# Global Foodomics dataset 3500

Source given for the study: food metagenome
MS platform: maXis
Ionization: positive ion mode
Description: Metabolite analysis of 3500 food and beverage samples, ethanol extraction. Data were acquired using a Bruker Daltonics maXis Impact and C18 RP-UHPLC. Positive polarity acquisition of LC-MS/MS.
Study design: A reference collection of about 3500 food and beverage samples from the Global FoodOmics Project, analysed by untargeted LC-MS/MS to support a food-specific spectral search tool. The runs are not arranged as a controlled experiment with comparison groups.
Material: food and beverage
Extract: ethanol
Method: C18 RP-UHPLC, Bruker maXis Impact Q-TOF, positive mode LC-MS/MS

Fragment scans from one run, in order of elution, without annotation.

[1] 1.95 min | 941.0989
strong (>30%): 320.079 644.011
medium (5-30%): 321.083
weak (<5%): 322.078 645.037

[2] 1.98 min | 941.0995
strong (>30%): 320.078 644.011
medium (5-30%): 321.078 645.016
weak (<5%): 322.069

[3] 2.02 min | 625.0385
strong (>30%): 622.029
medium (5-30%): 540.006 623.031
weak (<5%): 477.989 558.017

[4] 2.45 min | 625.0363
strong (>30%): 622.028
medium (5-30%): 540.006 623.031
weak (<5%): 477.990 558.016

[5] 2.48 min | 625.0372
strong (>30%): 622.028
medium (5-30%): 540.005 623.031
weak (<5%): 477.990 558.016

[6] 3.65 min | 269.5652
strong (>30%): 130.065
medium (5-30%): 98.976 110.976 131.066 158.997 170.995 182.996 201.007
weak (<5%): 158.061 214.018 256.028

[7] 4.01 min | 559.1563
strong (>30%): 162.055 190.050
medium (5-30%): 208.061
weak (<5%): 163.058 191.053 316.081

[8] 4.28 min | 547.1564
strong (>30%): 162.055
medium (5-30%): 163.058 178.051 190.050 191.056 208.060 334.095
weak (<5%): 109.031 313.042 331.044

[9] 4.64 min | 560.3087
strong (>30%): 175.039 207.065
medium (5-30%): 119.051 147.044 208.066 351.109 369.124 560.307

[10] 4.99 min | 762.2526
strong (>30%): 130.064 268.080
medium (5-30%): 106.028 124.041 131.069 172.075 226.072 250.071 269.085 379.129 397.140 477.176 605.197 606.199 622.036 762.248
weak (<5%): 109.031 144.080 350.117 495.172 587.185 721.943

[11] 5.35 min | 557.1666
strong (>30%): 145.029 177.054
medium (5-30%): 169.051 178.060 184.074
weak (<5%): 80.950 243.070 323.095

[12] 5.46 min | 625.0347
strong (>30%): 622.029
medium (5-30%): 540.006 623.032
weak (<5%): 477.990 558.016

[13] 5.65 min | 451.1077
strong (>30%): 145.028 177.054
medium (5-30%): 109.028 112.990 117.033 127.040 140.987 146.031 149.061 158.996 164.988 169.050 177.009 178.058 182.999 187.029 201.007 215.021 233.012 243.015 251.025 257.031 269.030 275.025 325.058 377.058 419.068 437.074

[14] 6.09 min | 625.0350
strong (>30%): 622.029
medium (5-30%): 540.007 623.032
weak (<5%): 477.990 558.017

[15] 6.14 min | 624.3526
strong (>30%): 622.029
medium (5-30%): 540.007
weak (<5%): 477.989 558.017

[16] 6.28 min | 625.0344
strong (>30%): 622.029
medium (5-30%): 540.006 623.032
weak (<5%): 477.990 558.016

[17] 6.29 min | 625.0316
strong (>30%): 622.029
medium (5-30%): 540.006 623.032
weak (<5%): 393.971 477.989 558.016

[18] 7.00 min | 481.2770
strong (>30%): 308.294 395.277 437.285 438.292 481.276
medium (5-30%): 309.298 377.266 396.278 419.280 435.242
weak (<5%): 434.246

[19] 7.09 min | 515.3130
strong (>30%): 104.107 459.248
medium (5-30%): 86.097 146.981 184.072 313.275 460.253
weak (<5%): 415.226

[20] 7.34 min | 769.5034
strong (>30%): 195.003
medium (5-30%): 184.072 408.895 575.505 576.496 597.485 769.506
weak (<5%): 598.494

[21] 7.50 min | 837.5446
strong (>30%): 575.503 576.508 577.516 578.525
medium (5-30%): 95.089 111.112 121.102 239.234 265.252 313.272 504.349 579.511 652.602 782.560
weak (<5%): 146.983 207.998

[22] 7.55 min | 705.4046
strong (>30%): 705.403
medium (5-30%): 543.355
weak (<5%): 184.074 347.094 544.354 644.014

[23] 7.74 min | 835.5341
strong (>30%): 184.074 575.503 576.507 577.517
medium (5-30%): 97.101 239.236 313.275 578.525
weak (<5%): 81.070 135.118 146.982 165.162 185.076 265.253 504.350 776.621 782.566

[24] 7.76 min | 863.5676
strong (>30%): 283.021 603.536 604.539
medium (5-30%): 97.102 109.100 121.104 146.981 284.023 341.306 577.521 578.518 601.529 602.511 605.544 808.582 859.521 860.533 861.531
weak (<5%): 504.349 599.498

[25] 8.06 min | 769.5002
strong (>30%): 184.073 195.003
medium (5-30%): 196.011 575.503 576.506 597.488 598.494 601.520 769.494
weak (<5%): 239.238 513.254 577.509 585.411

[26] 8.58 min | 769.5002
strong (>30%): 184.072 195.003
medium (5-30%): 575.507 576.509 597.481 631.568 769.495
weak (<5%): 599.504

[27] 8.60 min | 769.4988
strong (>30%): 184.072 195.003
medium (5-30%): 196.007 575.505 576.507 597.483 769.499
weak (<5%): 631.565

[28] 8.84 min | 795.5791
strong (>30%): 184.074
medium (5-30%): 146.980 195.002 198.975 599.493 625.513 724.505 782.551 783.577 792.485 793.472
weak (<5%): 185.073 603.523 723.498 749.514 786.594 791.461 792.569

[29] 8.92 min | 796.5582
strong (>30%): 184.073
medium (5-30%): 86.097 146.982 185.076 195.002 603.544 625.509 782.576 794.572
weak (<5%): 504.342 599.507 723.482 749.495 778.531 779.543 783.580 786.598

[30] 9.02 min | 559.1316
strong (>30%): 559.131
medium (5-30%): 225.060 357.068
weak (<5%): 223.066 224.062 269.003 281.049 287.006 300.057 301.061 355.070

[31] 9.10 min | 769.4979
strong (>30%): 184.073 195.003
medium (5-30%): 164.009 196.007 575.508 576.524 597.487 599.502 631.570 632.570 769.497
weak (<5%): 176.992 185.076 598.493 767.503

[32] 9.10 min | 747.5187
strong (>30%): 184.074 575.502 576.508
medium (5-30%): 239.240 263.239 313.272 577.512 603.535 605.548 606.558
weak (<5%): 81.070 95.085 109.101 111.118 308.296 604.533 607.557

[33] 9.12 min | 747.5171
strong (>30%): 184.073 575.504 576.506 605.549
medium (5-30%): 95.086 239.240 263.235 265.252 313.275 337.272 577.513 603.534 606.552
weak (<5%): 81.071 123.117 149.133 338.279 573.492 604.535

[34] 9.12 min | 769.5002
strong (>30%): 184.073 195.003 631.568
medium (5-30%): 176.991 575.501 576.509 597.487 601.519 632.572 769.496
weak (<5%): 164.006 196.005 599.503

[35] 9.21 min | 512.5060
strong (>30%): 256.263 283.262 512.504
medium (5-30%): 230.241 257.267 274.286 284.268
weak (<5%): 194.944 311.292

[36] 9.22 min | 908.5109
strong (>30%): 305.980 908.514
medium (5-30%): 146.984 286.989 303.985 305.003 306.982 307.982 782.573 791.473 808.579 906.528
weak (<5%): 624.243 723.496 783.562

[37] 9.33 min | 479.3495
strong (>30%): 479.349
medium (5-30%): 479.268

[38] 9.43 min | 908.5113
strong (>30%): 305.981 908.509
medium (5-30%): 286.990 303.984 306.982
weak (<5%): 307.985 603.535 808.582 906.503

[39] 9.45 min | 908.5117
strong (>30%): 305.980 908.508
medium (5-30%): 146.983 286.991 303.984 306.981 307.984
weak (<5%): 782.561 809.585 906.514

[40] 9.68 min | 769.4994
strong (>30%): 184.073 195.002 631.567
medium (5-30%): 575.505 632.570 633.576 769.498
weak (<5%): 263.236 306.280 369.340 576.508 597.479 601.515

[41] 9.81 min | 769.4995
strong (>30%): 184.073 195.003 631.564
medium (5-30%): 575.508 632.570 633.571 769.501
weak (<5%): 95.086 263.237 306.277 597.479

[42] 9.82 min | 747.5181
strong (>30%): 184.073 575.503 576.506
medium (5-30%): 95.086 185.077 308.293 313.272 577.508 603.536 605.554 606.552
weak (<5%): 109.100 263.239 339.288 604.548 709.384

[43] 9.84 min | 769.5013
strong (>30%): 184.073 195.002 631.566 632.568
medium (5-30%): 306.280 575.501 633.573 769.499
weak (<5%): 109.101 263.238 337.274 576.510 597.487

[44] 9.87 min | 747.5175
strong (>30%): 184.074 575.505 576.509 605.551
medium (5-30%): 95.088 123.118 125.001 185.076 239.237 263.235 308.294 313.272 337.276 577.510 603.536 606.553 709.385
weak (<5%): 121.102 161.136 245.225 339.288 574.496 607.568

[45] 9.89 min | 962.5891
strong (>30%): 962.590
medium (5-30%): 681.345 683.362
weak (<5%): 682.351 684.366 799.533

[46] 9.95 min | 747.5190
strong (>30%): 184.073 575.504 576.511 605.554
medium (5-30%): 95.084 109.100 123.116 185.077 239.238 313.271 573.485 577.510 603.543 604.537 606.560 607.560 709.390
weak (<5%): 83.085 85.101 97.102 121.100 195.001 247.243 263.233 308.291 309.295 337.273 745.513

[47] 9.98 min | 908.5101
strong (>30%): 305.980 908.510
medium (5-30%): 286.992 303.984 306.981
weak (<5%): 307.983

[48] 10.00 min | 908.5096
strong (>30%): 305.981 908.509
medium (5-30%): 286.990 303.986 306.983 307.979
weak (<5%): 283.023 906.520

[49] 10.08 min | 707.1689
strong (>30%): 707.168
medium (5-30%): 355.072 356.073 357.067
weak (<5%): 184.076 207.034 223.062 224.067 225.054 227.044 267.004 283.046 284.050 285.012 286.013 299.064 300.064 341.018 342.016 343.017 358.071 359.029 359.070 361.029 371.101 373.098 429.092 431.090

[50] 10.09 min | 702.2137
strong (>30%): 223.063 262.253 263.254 281.052 299.060 341.016 355.070 356.071 359.028 371.102
medium (5-30%): 81.070 184.072 207.032 224.065 225.041 266.999 280.260 285.011 297.080 300.058 357.068 360.025 361.029 372.100 429.087 601.517 602.519 603.528

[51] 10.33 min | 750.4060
strong (>30%): 709.381 710.383 711.379
medium (5-30%): 184.073 575.502 576.508 712.382
weak (<5%): 313.273 713.389
